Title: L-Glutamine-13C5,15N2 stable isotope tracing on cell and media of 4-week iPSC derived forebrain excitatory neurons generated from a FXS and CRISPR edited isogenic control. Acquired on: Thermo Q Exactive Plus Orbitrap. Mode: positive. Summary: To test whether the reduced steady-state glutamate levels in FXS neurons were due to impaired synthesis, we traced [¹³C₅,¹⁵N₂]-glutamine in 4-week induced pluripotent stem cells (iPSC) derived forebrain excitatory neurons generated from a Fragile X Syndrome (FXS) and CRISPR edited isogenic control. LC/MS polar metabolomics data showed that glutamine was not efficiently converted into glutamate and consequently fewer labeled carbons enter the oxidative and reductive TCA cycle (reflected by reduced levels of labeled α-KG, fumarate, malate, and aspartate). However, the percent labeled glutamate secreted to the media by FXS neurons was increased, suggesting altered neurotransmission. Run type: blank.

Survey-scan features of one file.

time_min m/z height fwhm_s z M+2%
4.29 112.059 4.7e4 10 - -
4.29 83.050 4.6e4 26 - -
4.29 211.181 3.9e4 22 - -
4.31 313.129 3.0e5 19 1 -
4.31 305.139 1.4e5 14 - -
4.31 292.139 1.1e5 17 - -
4.31 132.066 8.1e4 22 - -
4.31 234.149 4.5e4 19 - -
4.34 402.126 7.5e5 22 1 10
4.34 273.051 6.0e5 17 1 -
4.34 523.114 1.3e5 13 - -
4.34 501.131 9.3e4 13 - -
4.34 289.025 8.1e4 17 - -
4.34 156.066 7.7e4 35 - -
4.34 327.106 6.6e4 14 - -
4.34 178.108 6.1e4 16 - -
4.34 194.081 5.1e4 19 - -
4.34 96.064 5.1e4 20 - -
4.34 128.090 5.0e4 7 - -
4.34 182.081 4.7e4 19 - -
4.34 281.113 4.4e4 12 - -
4.34 225.123 4.2e4 20 - -
4.36 481.211 6.5e5 20 - -
4.36 148.039 1.9e5 13 - -
4.36 567.078 1.3e5 17 - -
4.36 287.114 1.2e5 20 - -
4.36 503.193 1.1e5 22 - -
4.36 212.055 1.0e5 13 - -
4.36 264.082 9.8e4 19 - -
4.36 223.075 6.1e4 12 - -
4.36 182.118 5.4e4 39 - -
4.36 149.092 5.1e4 13 - -
4.39 166.050 5.3e5 13 - -
4.39 189.066 1.9e5 16 - -
4.39 324.092 1.7e5 19 - -
4.39 288.098 1.1e5 16 - -
4.39 506.121 8.8e4 13 - -
4.39 226.108 6.5e4 30 - -
4.39 220.012 5.2e4 12 - -
4.39 271.129 4.6e4 10 - -
4.39 163.112 4.6e4 13 - -
4.41 440.148 9.1e5 23 1 -
4.41 206.103 7.3e5 30 1 -
4.41 96.081 4.7e5 173 - -
4.41 252.090 2.4e5 17 - -
4.41 220.097 1.1e5 25 - -
4.41 221.092 9.9e4 17 - -
4.41 264.144 9.1e4 25 - -
4.41 243.124 8.1e4 7 - -
4.41 163.133 6.8e4 35 - -
4.41 252.067 6.1e4 12 - -
4.41 204.134 5.7e4 7 - -
4.41 240.142 5.4e4 22 - -
4.41 189.095 5.2e4 7 - -
4.44 184.097 7.9e5 20 1 -
4.44 261.135 2.3e5 19 - -
4.44 221.115 2.0e5 17 - -
4.44 164.092 1.7e5 20 - -
4.44 462.130 1.6e5 26 - -
4.44 296.127 1.0e5 17 - -
4.44 182.056 9.6e4 9 - -
4.44 312.105 9.1e4 13 - -
4.44 98.024 7.6e4 16 - -
4.44 257.041 7.3e4 22 - -
4.44 625.160 7.3e4 22 - -
4.44 323.095 6.7e4 13 - -
4.44 212.084 6.5e4 33 - -
4.44 139.098 4.5e4 14 - -
4.46 113.071 5.1e5 65 - -
4.46 90.055 4.5e5 20 - -
4.46 159.076 2.6e5 16 - -
4.46 585.259 2.4e5 12 - -
4.46 482.215 2.0e5 19 - -
4.46 246.114 1.7e5 22 - -
4.46 539.227 1.7e5 19 - -
4.46 141.066 1.7e5 148 - -
4.46 369.149 1.6e5 22 - -
4.46 160.097 1.5e5 25 - -
4.46 283.122 1.0e5 36 - -
4.46 181.097 9.2e4 139 - -
4.46 258.074 9.2e4 14 - -
4.46 365.207 8.9e4 27 - -
4.46 188.128 7.5e4 16 - -
4.46 198.128 7.2e4 72 - -
4.46 286.958 6.8e4 32 - -
4.46 76.281 6.7e4 19 - -
4.46 150.103 5.8e4 56 - -
4.48 83.061 7.6e5 35 - -
4.48 88.113 3.7e5 56 - -
4.48 428.275 2.2e5 62 - -
4.48 227.085 1.9e5 20 - -
4.48 180.138 1.1e5 42 - -
4.48 425.201 9.8e4 16 - -
4.48 622.164 9.6e4 19 - -
4.48 263.102 8.6e4 17 - -
4.48 162.112 6.0e4 64 - -
4.48 647.142 5.6e4 14 - -
4.48 309.227 5.5e4 71 - -
4.51 264.123 2.1e5 27 - -
4.51 600.183 2.0e5 22 1 -
4.51 596.150 1.6e5 24 - -
4.51 187.144 7.5e4 14 - -
4.51 170.096 7.4e4 144 - -
4.53 126.066 3.7e5 16 - -
4.53 186.076 2.7e5 24 - -
4.53 555.235 9.0e4 17 - -
4.53 195.113 8.9e4 23 - -
4.53 290.153 8.9e4 17 - -
4.53 125.038 7.5e4 6 - -
4.53 293.121 7.2e4 16 - -
4.53 540.229 7.0e4 12 - -
4.56 115.123 9.3e5 94 - -
4.56 372.103 1.6e5 33 - -
4.56 140.071 1.5e5 30 - -
4.56 219.077 1.3e5 12 - -
4.56 101.116 9.2e4 23 - -
4.56 105.050 8.8e4 10 - -
4.56 267.077 8.5e4 13 - -
4.58 192.052 2.3e5 20 - -
4.58 91.054 1.3e5 16 - -
4.58 392.075 9.7e4 13 - -
4.58 159.149 8.7e4 55 - -
4.58 130.065 7.4e4 13 - -
4.58 370.153 7.0e4 10 - -
4.58 109.040 6.7e4 14 - -
4.58 123.058 6.6e4 14 - -
4.58 136.112 5.5e4 7 - -
4.60 237.091 5.2e5 19 - -
4.60 146.118 4.9e5 17 - -
4.60 263.121 2.0e5 26 - -
4.60 174.058 1.6e5 17 - -
4.60 261.106 1.1e5 9 - -
4.60 727.206 1.0e5 14 - -
4.60 328.296 9.9e4 14 - -
4.60 173.092 9.2e4 22 - -
4.60 167.154 7.8e4 46 - -
4.60 431.093 6.8e4 7 - -
4.63 121.084 4.6e5 4 - -
4.63 267.173 4.1e5 39 1 -
4.63 353.134 2.4e5 16 - -
4.63 702.229 1.3e5 7 - -
4.65 391.072 5.7e5 17 - -
4.65 258.170 5.4e5 11 - -
4.65 331.108 3.5e5 17 - -
4.65 311.123 2.6e5 19 - -
4.65 397.080 1.4e5 23 - -
4.65 143.118 9.6e4 32 - -
4.65 124.112 9.2e4 52 - -
4.65 117.085 8.7e4 9 - -
4.65 724.211 7.4e4 12 - -
4.65 436.342 6.5e4 16 - -
4.68 111.056 6.1e5 85 - -
4.68 292.118 4.4e5 33 - -
4.68 510.168 2.4e5 9 - -
4.68 204.123 2.4e5 24 - -
4.68 685.237 1.5e5 9 - -
4.68 278.248 1.5e5 26 - -
4.68 561.208 1.2e5 13 - -
4.68 231.077 1.2e5 9 - -
4.68 88.278 9.9e4 17 - -
4.68 454.095 9.2e4 7 - -
4.70 244.097 7.7e5 36 1 -
4.70 250.051 3.6e5 98 - -
4.70 158.081 2.9e5 23 - -
4.70 139.018 2.3e5 127 - -
4.70 128.053 2.1e5 17 - -
4.70 105.070 1.8e5 9 - -
4.70 368.093 1.5e5 7 - -
4.72 209.095 6.4e5 11 - -
4.72 128.071 5.8e5 45 - -
4.72 144.982 4.8e5 117 - -
4.72 328.155 4.0e5 16 - -
4.72 182.081 3.4e5 13 - -
4.72 114.038 3.2e5 23 - -
4.72 176.092 2.4e5 23 - -
4.72 549.248 2.0e5 22 - -
4.72 347.082 1.8e5 16 - -
4.72 260.072 1.7e5 11 - -
4.75 237.086 7.5e5 14 - -
4.75 488.186 6.6e5 19 - -
4.75 166.070 3.3e5 16 - -
4.75 146.980 2.4e5 273 - -
4.75 431.116 1.5e5 10 - -
4.77 505.242 5.8e5 26 - -
4.77 515.263 5.6e5 31 - -
4.77 432.112 4.2e5 13 - -
4.77 262.108 4.2e5 13 - -
4.77 307.111 2.8e5 16 - -
4.77 129.139 1.7e5 13 - -
4.77 132.081 1.7e5 11 - -
4.77 93.070 1.7e5 9 - -
4.79 83.061 7.7e5 118 - -
4.79 148.076 4.0e5 14 - -
4.79 161.107 3.8e5 7 - -
4.79 192.102 3.3e5 14 - -
4.79 629.272 3.2e5 13 - -
4.79 224.112 3.0e5 21 - -
4.79 121.065 2.6e5 14 - -
4.79 119.073 2.6e5 7 - -
4.79 116.107 1.9e5 146 - -
4.79 82.034 1.8e5 23 - -
4.79 77.038 1.3e5 7 - -
4.82 121.078 6.3e5 14 - -
4.82 564.179 5.5e5 26 1 -
4.82 387.194 5.1e5 13 - -
4.82 105.070 4.6e5 13 - -
4.82 354.135 3.1e5 11 - -
4.82 212.106 2.1e5 13 - -
4.82 399.140 2.1e5 23 - -
4.82 328.178 1.4e5 13 - -
4.82 140.038 1.4e5 17 - -
4.84 167.083 7.5e5 14 - -
4.84 162.091 5.6e5 18 - -
4.84 166.107 2.7e5 11 - -
4.84 120.038 2.2e5 13 - -
4.84 172.076 1.7e5 16 - -
4.86 86.097 8.8e5 4 - -
4.86 274.107 5.0e5 28 - -
4.86 98.097 3.5e5 173 - -
4.86 102.047 2.6e5 11 - -
4.86 119.073 2.3e5 10 - -
4.86 73.234 1.9e5 6 - -
4.89 212.100 2.3e5 10 - -
4.89 258.126 2.2e5 20 - -
4.89 105.045 1.9e5 36 - -
4.91 277.141 4.3e5 23 - -
4.94 294.187 6.1e5 17 - -
4.94 294.117 5.7e5 7 - -
4.94 330.015 5.1e5 7 - -
4.94 330.098 4.4e5 10 - -
4.94 294.315 3.0e5 23 - -
4.96 73.538 6.4e5 23 - -
4.96 988.162 4.0e5 16 - -
4.96 77.833 2.7e5 7 - -
4.98 82.514 6.1e5 17 - -
4.98 139.098 4.7e5 16 - -
4.98 73.234 3.7e5 11 - -
4.98 216.123 2.4e5 11 - -
4.98 131.086 1.9e5 18 - -
4.98 131.162 1.8e5 26 - -
4.98 516.266 1.7e5 18 - -
4.98 73.028 1.0e5 18 - -
5.01 280.139 6.1e5 14 - -
5.01 142.123 2.9e5 36 - -
5.01 77.833 2.8e5 10 - -
5.01 114.111 2.4e5 170 - -
5.01 73.346 1.0e5 10 - -
5.03 320.151 7.5e5 21 - -
5.03 293.991 2.9e5 26 - -
5.03 262.128 2.4e5 10 - -
5.03 85.028 1.4e5 14 - -
5.05 330.103 3.9e5 9 - -
5.05 330.021 3.7e5 9 - -
5.05 98.984 3.7e5 14 - -
5.05 595.288 3.7e5 23 - -
5.05 253.122 2.9e5 13 - -
5.05 212.128 2.8e5 26 - -
5.05 319.154 2.4e5 21 - -
5.05 372.318 2.2e5 20 - -
5.05 111.044 1.5e5 21 - -
5.05 213.094 1.4e5 40 - -
5.05 75.057 1.1e5 23 - -
5.08 582.138 4.4e5 13 - -
5.08 294.123 3.8e5 9 - -
5.08 109.076 2.4e5 19 - -
5.08 141.102 2.2e5 43 - -
5.08 232.154 1.2e5 16 - -
5.10 230.118 1.4e5 11 - -
5.10 116.144 1.3e5 14 - -
5.10 79.042 1.1e5 14 - -
5.10 166.123 1.0e5 14 - -
5.12 74.061 6.4e5 124 - -
5.12 123.041 3.2e5 129 - -
5.12 134.060 2.3e5 13 - -
5.12 650.238 1.7e5 13 - -
5.15 196.133 6.4e5 16 - -
5.15 98.072 4.1e5 20 - -
5.15 70.066 3.1e5 38 - -
5.15 241.126 2.7e5 21 - -
5.15 186.076 1.9e5 17 - -
5.15 157.097 1.8e5 21 - -
5.15 200.184 1.4e5 21 - -
5.15 155.081 1.3e5 10 - -
5.15 120.066 1.1e5 14 - -
5.15 138.055 1.1e5 10 - -
5.15 164.107 9.9e4 11 - -
5.15 313.175 9.7e4 13 - -
5.17 275.106 7.7e5 14 - -
5.17 398.128 6.0e5 30 - -
5.17 113.071 4.2e5 21 - -
5.17 309.090 2.7e5 17 - -
5.17 198.113 2.5e5 31 - -
5.17 91.030 2.3e5 20 - -
5.17 283.041 2.3e5 11 - -
5.17 216.232 2.2e5 40 - -
5.17 117.102 2.1e5 14 - -
5.17 294.117 2.0e5 13 - -
5.17 236.113 1.9e5 14 - -
5.17 370.233 1.8e5 11 - -
5.17 140.037 1.7e5 13 - -
5.17 140.082 1.6e5 21 - -
5.17 180.087 1.4e5 10 - -
5.17 139.087 1.4e5 24 - -
5.17 154.086 1.3e5 13 - -
5.17 284.196 1.3e5 10 - -
5.17 114.055 1.2e5 13 - -
5.17 114.128 1.1e5 13 - -
5.17 87.045 1.1e5 10 - -
5.17 172.097 1.0e5 11 - -
5.17 400.244 8.3e4 10 - -
5.17 292.139 8.3e4 10 - -
5.20 115.123 9.2e5 54 - -
5.20 269.080 4.2e5 33 - -
5.20 170.094 4.0e5 16 - -
5.20 192.090 3.0e5 16 - -
5.20 192.065 2.0e5 9 - -
5.20 146.980 1.8e5 19 - -
5.20 143.082 1.8e5 17 - -
5.20 290.123 1.8e5 9 - -
5.20 174.128 1.7e5 19 - -
5.20 94.066 1.6e5 23 - -
5.20 237.196 1.2e5 20 - -
5.22 353.210 7.3e5 13 1 -
5.22 132.109 5.6e5 13 - -
5.22 132.089 5.4e5 7 - -
5.22 126.055 5.0e5 83 - -
5.22 190.107 5.0e5 23 - -
5.22 132.085 3.8e5 10 - -
5.22 141.139 3.6e5 24 - -
5.22 194.118 3.5e5 30 - -
5.22 162.076 2.6e5 13 - -
5.22 254.088 1.8e5 10 - -
5.22 86.090 1.7e5 9 - -
5.22 275.067 1.4e5 6 - -
5.22 123.092 1.3e5 16 - -
5.22 138.066 1.2e5 9 - -
5.22 255.081 1.2e5 11 - -
5.22 239.149 1.1e5 10 - -
5.22 189.123 1.1e5 14 - -
5.22 112.051 9.8e4 10 - -
5.22 241.085 8.9e4 7 - -
5.24 332.110 7.1e5 10 - -
5.24 234.077 6.9e5 9 - -
5.24 335.106 6.7e5 11 1 -
5.24 92.111 6.2e5 13 - -
5.24 209.092 4.9e5 10 - -
5.24 509.218 4.4e5 11 - -
5.24 194.085 3.7e5 21 - -
5.24 175.087 3.4e5 11 - -
5.24 250.051 3.3e5 10 - -
5.24 168.069 3.3e5 17 - -
5.24 481.211 2.9e5 10 - -
5.24 156.077 2.5e5 11 - -
5.24 110.072 2.1e5 27 - -
5.24 184.181 2.0e5 82 - -
5.24 280.169 1.9e5 6 - -
5.24 320.134 1.8e5 11 - -
5.24 374.023 1.7e5 9 - -
5.24 384.179 1.6e5 9 - -
5.24 141.066 1.4e5 13 - -
5.24 241.154 1.4e5 14 - -
5.24 213.160 1.1e5 11 - -
5.24 228.123 1.0e5 13 - -
5.24 153.102 1.0e5 10 - -
5.27 251.160 4.4e5 7 - -
5.27 195.123 2.3e5 11 - -
5.27 136.076 2.1e5 16 - -
5.27 250.093 1.7e5 9 - -
5.27 155.118 1.6e5 21 - -
5.27 126.077 1.0e5 9 - -
5.27 148.116 9.0e4 10 - -
5.29 302.114 4.9e5 10 - -
5.29 283.070 2.8e5 6 - -
5.29 298.154 2.3e5 6 - -
5.29 122.071 1.7e5 19 - -
5.29 128.082 1.3e5 19 - -
5.31 124.087 8.3e5 11 - -
5.31 132.095 5.1e5 14 - -
5.31 459.190 4.7e5 9 - -
5.31 276.090 4.3e5 11 - -
5.31 168.077 4.1e5 11 - -
5.31 327.206 4.1e5 7 - -
5.31 158.118 2.9e5 20 - -
5.31 144.102 2.5e5 37 - -
5.31 164.092 1.8e5 16 - -
5.34 739.282 6.8e5 6 - -
5.34 501.182 4.1e5 7 - -
5.34 127.123 3.8e5 14 - -
5.36 145.134 2.5e5 17 - -
5.36 164.067 2.3e5 132 - -
5.39 87.092 3.8e5 6 - -
5.46 97.076 7.9e5 30 - -
5.48 81.976 4.5e5 6 - -
5.50 975.383 8.8e5 34 - -
5.53 81.976 6.3e5 7 - -
5.53 133.099 5.2e5 17 - -
5.55 74.060 6.0e5 15 - -
5.55 79.589 4.9e5 10 - -
5.55 97.042 4.2e5 25 - -
5.57 237.091 7.1e5 20 - -
